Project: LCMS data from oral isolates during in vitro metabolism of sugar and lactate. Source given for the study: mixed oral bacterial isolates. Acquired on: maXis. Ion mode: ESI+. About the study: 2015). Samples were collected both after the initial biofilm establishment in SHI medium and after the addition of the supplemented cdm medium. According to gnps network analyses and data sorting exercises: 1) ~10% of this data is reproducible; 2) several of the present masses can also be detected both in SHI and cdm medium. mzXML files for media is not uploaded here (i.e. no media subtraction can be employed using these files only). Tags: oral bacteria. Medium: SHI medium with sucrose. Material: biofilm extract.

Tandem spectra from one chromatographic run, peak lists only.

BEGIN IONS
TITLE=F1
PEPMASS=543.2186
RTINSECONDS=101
101.023 14
157.083 15
166.979 11
198.136 11
210.028 12
223.070 11
259.019 10
261.784 13
277.046 15
280.090 18
283.105 100
283.168 14
284.106 12
285.117 11
289.065 11
317.090 11
330.001 9
333.060 10
335.043 14
353.090 12
363.091 13
404.102 11
404.478 11
433.953 13
461.014 13
498.136 10
509.994 12
540.982 11
END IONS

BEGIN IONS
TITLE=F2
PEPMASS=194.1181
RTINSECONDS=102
98.058 50
107.047 17
120.023 32
122.101 18
124.111 52
125.070 23
126.078 26
135.039 38
135.070 25
137.073 17
139.974 18
141.140 20
142.982 31
149.003 18
151.959 22
152.035 17
154.073 85
154.964 26
161.047 24
164.982 70
168.036 23
168.929 17
169.133 100
169.959 16
170.018 22
171.978 20
180.097 42
182.027 15
END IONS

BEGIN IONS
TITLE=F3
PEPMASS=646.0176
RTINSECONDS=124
164.871 5
194.976 6
227.141 8
287.102 8
289.951 7
307.841 4
315.968 4
318.035 9
354.249 7
355.909 10
356.986 9
367.085 8
377.904 6
398.888 7
421.036 4
427.131 4
475.129 5
502.008 9
505.613 5
545.931 4
554.474 9
593.473 6
605.759 7
609.306 9
611.890 5
638.028 7
644.009 100
644.093 6
END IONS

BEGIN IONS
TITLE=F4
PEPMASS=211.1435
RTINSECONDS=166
81.965 7
91.054 8
103.050 18
104.061 8
109.072 7
110.010 7
120.082 20
125.033 8
125.067 10
125.982 7
128.066 8
131.932 14
137.180 7
138.127 18
149.056 9
153.063 10
154.071 16
155.077 9
159.088 8
166.084 16
167.045 10
168.973 7
183.149 19
184.160 10
184.954 11
187.123 8
209.072 8
211.144 100
END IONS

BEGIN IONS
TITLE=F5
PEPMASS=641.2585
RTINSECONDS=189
124.954 58
192.990 100
211.148 69
234.133 52
239.063 70
248.089 58
256.988 48
283.059 58
283.084 70
297.138 49
301.085 71
305.022 60
340.919 49
345.201 56
367.961 70
385.133 64
403.123 62
403.962 74
431.001 64
432.096 48
445.114 79
449.128 55
453.224 62
478.971 52
483.026 52
489.997 52
549.998 71
622.215 65
END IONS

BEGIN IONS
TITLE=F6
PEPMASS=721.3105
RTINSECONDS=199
158.119 6
162.899 6
182.137 6
211.148 7
267.051 6
285.057 6
299.048 7
301.039 24
302.040 10
317.061 21
318.064 11
318.884 6
319.052 100
320.050 9
321.047 25
332.109 6
337.062 14
339.061 7
381.048 6
409.817 6
509.180 14
510.144 11
510.193 6
510.771 10
511.172 66
512.186 32
513.173 33
514.172 9
END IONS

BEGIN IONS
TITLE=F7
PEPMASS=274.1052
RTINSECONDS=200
111.082 8
120.083 10
120.911 9
130.058 6
137.050 7
144.995 8
166.106 7
184.141 9
211.139 8
212.146 14
213.151 9
215.073 8
227.168 7
231.089 6
232.988 8
233.125 100
234.127 29
235.083 9
235.861 7
249.124 8
249.158 7
251.135 11
253.124 9
257.237 7
259.131 8
263.895 7
267.121 7
272.141 6
END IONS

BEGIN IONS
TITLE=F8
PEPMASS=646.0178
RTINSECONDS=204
164.935 10
238.039 10
248.087 11
267.134 9
277.910 12
289.028 13
295.994 10
302.075 9
304.096 10
335.104 9
346.910 10
347.973 11
363.081 7
399.075 14
403.815 8
414.951 10
429.896 12
476.390 7
490.239 9
496.999 9
509.491 10
516.800 11
521.020 10
557.872 9
569.966 7
605.959 11
643.921 10
644.006 100
END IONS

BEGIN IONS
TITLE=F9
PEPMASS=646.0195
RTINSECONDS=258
215.817 7
221.150 10
264.961 10
267.053 11
285.118 10
290.087 7
310.004 8
312.097 13
351.989 11
382.951 10
397.001 8
427.344 7
434.931 9
436.989 9
438.903 9
471.971 11
473.042 9
474.184 7
474.726 8
527.406 9
531.004 9
539.000 9
545.160 8
638.138 9
643.467 10
644.008 100
644.173 14
646.019 9
END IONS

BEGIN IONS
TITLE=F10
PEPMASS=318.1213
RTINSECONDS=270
97.992 11
107.082 12
116.069 12
120.078 10
121.932 11
136.074 11
136.929 12
145.088 11
159.063 13
171.086 22
179.022 10
182.094 32
189.067 13
228.089 12
242.832 12
258.119 10
259.147 14
273.121 12
274.135 12
277.099 10
278.059 12
278.948 11
296.860 14
298.152 11
302.866 14
306.218 11
316.169 13
318.121 100
END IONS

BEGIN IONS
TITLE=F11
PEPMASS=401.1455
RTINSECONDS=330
113.968 15
133.970 11
141.995 10
157.969 10
177.112 10
206.131 10
211.138 10
213.146 100
214.142 11
253.852 10
256.173 10
291.196 11
299.142 10
301.105 9
305.067 10
318.195 11
321.690 15
336.004 9
336.993 10
348.997 11
353.957 12
357.004 10
359.013 12
366.205 9
373.265 11
377.005 11
381.218 10
387.008 10
END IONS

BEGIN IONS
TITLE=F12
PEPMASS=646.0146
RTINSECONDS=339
137.052 6
148.075 7
197.046 8
229.150 9
285.148 7
286.980 7
318.993 7
319.124 13
344.931 11
354.028 6
380.001 6
390.826 11
428.212 8
441.284 7
493.029 6
497.985 6
500.245 10
509.007 7
512.178 9
522.887 10
551.272 7
594.693 7
614.991 6
622.016 8
635.790 7
643.936 8
644.012 100
646.016 10
END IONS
